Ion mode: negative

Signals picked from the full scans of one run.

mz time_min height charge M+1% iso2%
102.942 6.90 1.4e1 - - -
242.873 6.90 5.1e0 - - -
220.830 6.92 8.7e0 - - -
492.784 6.92 3.0e0 - - -
319.800 6.94 3.0e0 - - -
234.876 6.95 7.5e0 - - -
246.826 6.97 3.0e0 - - -
300.799 6.99 1.3e1 - - -
316.875 7.01 1.1e1 - - -
187.891 7.01 1.0e1 - - -
429.817 7.01 7.1e0 - - -
112.984 7.04 1.0e1 - - -
401.826 7.04 9.1e0 - - -
342.848 7.04 6.1e0 - - -
216.836 7.06 5.1e0 - - -
431.674 7.06 4.1e0 - - -
190.892 7.07 1.4e1 - - -
242.867 7.07 6.1e0 - - -
243.817 7.07 5.8e0 - - -
102.935 7.11 1.1e1 - - -
299.790 7.11 8.1e0 - - -
245.823 7.11 5.1e0 - - -
303.781 7.12 1.1e1 - - -
104.932 7.14 7.1e0 - - -
189.893 7.16 7.1e0 - - -
447.814 7.19 5.9e0 - - -
390.811 7.21 7.1e0 - - -
533.731 7.21 5.1e0 - - -
146.936 7.23 1.4e1 - - -
307.788 7.23 1.3e1 - - -
242.827 7.23 5.1e0 - - -
157.934 7.23 5.1e0 - - -
103.924 7.24 7.1e0 - - -
304.795 7.26 1.5e1 - - -
177.870 7.26 7.1e0 - - -
220.828 7.28 1.3e1 - - -
258.825 7.28 6.6e0 - - -
833.368 7.29 7.1e0 - - -
402.787 7.29 3.0e0 - - -
187.891 7.31 1.3e1 - - -
